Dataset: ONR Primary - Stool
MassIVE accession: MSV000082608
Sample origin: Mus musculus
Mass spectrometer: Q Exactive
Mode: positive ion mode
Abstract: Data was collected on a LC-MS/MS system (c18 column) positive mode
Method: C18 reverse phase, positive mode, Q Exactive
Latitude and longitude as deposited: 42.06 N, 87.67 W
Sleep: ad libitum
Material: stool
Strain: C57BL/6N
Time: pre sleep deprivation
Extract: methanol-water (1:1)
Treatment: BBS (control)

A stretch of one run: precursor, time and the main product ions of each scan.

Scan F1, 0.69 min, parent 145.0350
# mz|rel_int
72.0809|2
78.9970|3
84.0810|2
84.9597|15
97.0077|3
98.0596|2
98.0965|8
100.0215|4
104.0086|2
113.0293|4
117.0699|4
121.9662|3
122.0190|100
126.0370|6
126.9556|3

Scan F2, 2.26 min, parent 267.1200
# mz|rel_int
59.0177|5
84.0809|9
120.0798|9
222.1127|9
267.1184|100

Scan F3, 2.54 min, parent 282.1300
# mz|rel_int
84.0809|19
136.0756|8
150.0547|9
282.1329|100

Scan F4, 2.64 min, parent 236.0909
# mz|rel_int
61.0289|15
72.0446|20
81.0702|5
91.0390|16
91.0542|30
93.0702|5
105.0697|13
107.0853|16
115.0543|7
117.0697|24
118.0650|27
119.0854|14
121.1012|13
133.1007|5
135.1167|8
136.0368|16
142.0650|23
144.0805|19
160.0756|42
162.0916|16
172.0758|16
175.1479|13
190.0862|45
191.1428|19
208.0970|5
217.0599|5
218.0811|35
236.0898|100

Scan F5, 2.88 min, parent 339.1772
# mz|rel_int
70.0653|5
84.0807|10
86.0964|5
94.8994|4
110.0717|4
130.0866|6
222.1136|4
268.7402|4
322.2007|6
339.1779|100

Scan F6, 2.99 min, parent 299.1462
# mz|rel_int
70.0655|9
79.9041|5
84.0808|12
86.0962|8
119.1458|6
182.1170|8
200.9059|6
279.2998|6
281.1866|7
299.1459|100

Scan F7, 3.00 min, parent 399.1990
# mz|rel_int
70.0655|4
72.0809|4
73.0241|5
78.9528|4
84.0810|8
86.0968|7
92.0584|4
259.0828|6
288.1536|4
381.1889|5
399.1974|100

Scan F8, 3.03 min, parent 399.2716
# mz|rel_int
70.0654|5
84.0803|3
86.0964|6
231.8281|3
399.2718|100

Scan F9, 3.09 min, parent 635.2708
# mz|rel_int
122.0597|8
140.0702|40
148.0755|51
287.1375|41
305.1479|100

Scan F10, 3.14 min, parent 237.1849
# mz|rel_int
55.0546|5
57.0702|5
67.0546|16
69.0701|9
81.0699|41
83.0855|16
84.0808|5
93.0701|6
95.0855|100
97.1009|6
107.0855|24
109.1012|92
121.1010|61
123.1164|36
135.1166|9
137.1322|20
145.1005|5
159.1166|6
163.1113|7
177.1286|15
177.1634|34
181.1219|9
192.0649|6
193.0689|10
219.0476|8
219.1376|6
219.1767|6
237.1870|50

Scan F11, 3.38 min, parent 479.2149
# mz|rel_int
70.0654|7
72.0811|13
86.0964|13
136.0612|7
137.0451|9
313.1502|10
415.7180|6
479.2137|100

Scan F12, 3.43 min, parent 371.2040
# mz|rel_int
168.8250|6
216.9468|6
226.9152|6
339.2762|6
353.2473|10
371.2020|100

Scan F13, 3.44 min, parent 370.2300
# mz|rel_int
72.0810|2
75.9407|1
84.0808|2
93.8788|2
135.9968|2
370.2272|100

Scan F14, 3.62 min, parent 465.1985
# mz|rel_int
86.0966|6
110.0711|7
154.8011|6
156.0773|7
175.1968|6
318.9218|5
339.1027|6
352.1668|6
465.1962|100

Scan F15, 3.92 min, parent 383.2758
# mz|rel_int
116.9206|3
167.8545|2
301.1540|5
383.2787|100

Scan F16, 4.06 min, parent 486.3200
# mz|rel_int
51.0182|4
59.0496|7
79.9379|5
107.0850|6
119.0856|6
121.1011|9
131.0702|12
147.1171|6
276.7516|6
468.3018|6
486.3245|100

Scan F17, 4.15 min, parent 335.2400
# mz|rel_int
69.0702|8
93.0697|7
109.1013|10
121.1017|9
135.0805|7
145.1013|9
149.0960|7
157.1010|8
197.1323|10
204.1786|7
207.1380|7
209.1321|8
225.1279|12
253.1579|11
301.3534|7
317.2238|15
335.2364|100

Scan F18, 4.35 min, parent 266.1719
# mz|rel_int
56.9651|8
95.0855|12
107.1222|7
109.1011|8
266.1718|100

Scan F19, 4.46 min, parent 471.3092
# mz|rel_int
81.0700|12
86.8992|5
88.8913|5
93.0694|6
95.0853|7
105.0691|7
107.0857|7
119.0856|11
121.1009|10
123.8904|5
129.9003|5
131.0849|6
133.1011|21
145.1006|10
147.1163|8
159.1171|10
171.1166|6
173.1326|9
175.1124|5
185.1311|9
187.1478|6
191.1430|7
267.0062|5
471.3060|100

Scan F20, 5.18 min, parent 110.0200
# mz|rel_int
67.0546|9
69.0702|2
72.9374|5
77.9989|17
81.0701|3
87.0040|100
90.9475|3
96.0093|8

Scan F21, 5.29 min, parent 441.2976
# mz|rel_int
95.0856|3
107.0856|4
109.1013|12
121.1016|4
133.1020|5
135.1170|4
144.1015|11
145.1008|4
147.1165|5
149.0956|5
149.1330|6
163.1494|4
171.1178|3
175.1485|5
175.8481|3
187.1483|3
203.1811|4
229.9247|3
239.8132|3
241.2910|4
245.7977|3
441.2953|100

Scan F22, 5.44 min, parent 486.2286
# mz|rel_int
54.0066|3
54.9982|3
92.9261|3
96.9225|3
107.0860|5
118.1051|4
175.0237|4
197.8271|4
229.8327|4
252.2318|5
339.2488|5
387.1624|4
427.1977|5
445.2026|100
445.2592|5
446.2070|17
463.2150|23
473.0872|4

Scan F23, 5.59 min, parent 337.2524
# mz|rel_int
81.0701|6
93.0699|5
95.0856|9
107.0856|9
109.1012|8
119.0854|5
121.1011|9
133.1011|6
135.1168|6
145.1012|7
147.1165|4
157.1013|7
159.1171|8
161.1328|4
171.1169|5
173.1325|6
185.1323|5
209.1320|6
211.1484|6
213.1637|13
223.1481|5
225.1638|5
227.1432|8
227.1791|21
241.1591|5
279.2104|6
319.2424|16
337.2491|100

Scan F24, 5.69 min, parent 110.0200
# mz|rel_int
67.0546|4
72.9374|4
77.9989|20
86.0063|2
87.0041|100
90.9478|3
96.0092|9

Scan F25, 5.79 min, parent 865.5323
# mz|rel_int
80.9480|100
82.9451|20
106.9265|3
159.8122|3
189.1638|3
357.2790|4
435.2487|4
437.2639|15
473.2430|35

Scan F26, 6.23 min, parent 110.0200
# mz|rel_int
67.0546|18
72.9373|6
77.9989|20
81.0699|4
86.0065|3
87.0041|100
90.9478|4
96.0092|10

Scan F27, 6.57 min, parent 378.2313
# mz|rel_int
51.0324|2
90.8623|2
243.0899|22
261.1010|6
280.0702|3
319.1940|46
337.2043|100
338.2076|11
355.2155|43

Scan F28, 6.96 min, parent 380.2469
# mz|rel_int
57.0662|2
159.9998|2
203.0239|2
262.9845|2
321.2091|68
338.1851|13
339.1853|4
339.2203|100
340.2244|8
357.2317|45
358.2347|9
380.2483|12

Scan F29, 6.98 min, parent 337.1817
# mz|rel_int
72.9374|7
103.9671|5
123.0706|4
183.2275|4
200.0782|5
310.0587|6
335.1654|63
337.1816|100

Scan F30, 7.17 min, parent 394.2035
# mz|rel_int
59.0337|3
70.0652|4
164.8250|4
183.1511|4
280.1354|4
316.1904|4
351.1624|22
353.1774|50
356.3403|5
369.1674|5
371.1879|100
372.1913|8

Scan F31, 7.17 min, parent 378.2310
# mz|rel_int
147.9337|4
263.1794|4
282.8532|5
326.0238|4
337.2042|89
338.2079|6
355.2152|100
359.7286|5
373.2275|15

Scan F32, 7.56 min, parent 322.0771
# mz|rel_int
281.0502|11
283.0292|11
299.0609|100
300.0618|11

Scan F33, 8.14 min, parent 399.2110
# mz|rel_int
55.9624|6
57.0703|44
63.0787|6
63.9870|5
81.0413|6
107.1242|8
118.9887|8
165.1261|7
300.1416|10
399.2107|100

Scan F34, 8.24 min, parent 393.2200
# mz|rel_int
93.1254|6
111.9362|7
203.9762|6
309.1504|15
311.1665|25
329.1760|100
347.1874|29

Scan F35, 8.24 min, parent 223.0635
# mz|rel_int
155.9750|14
207.0310|17
209.0105|17
223.0632|100

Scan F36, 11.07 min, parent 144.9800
# mz|rel_int
62.9294|24
103.9554|11
121.9661|100
144.9818|3

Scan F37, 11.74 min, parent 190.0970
# mz|rel_int
51.0161|2
66.0341|5
84.0445|10
107.0602|38
108.0555|10
121.0755|2
125.0707|24
147.0909|3
148.0867|35
149.0712|5
149.0822|14
162.1021|3
172.0865|15
173.0822|11
190.0956|100

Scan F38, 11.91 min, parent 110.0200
# mz|rel_int
72.9373|9
77.9988|25
86.0064|2
87.0040|100
88.0041|17
90.9476|4
96.0092|5
97.0094|5

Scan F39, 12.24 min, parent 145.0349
# mz|rel_int
62.9293|6
78.9971|2
84.9597|12
97.0075|7
103.9556|2
104.0085|3
121.9660|23
122.0191|100
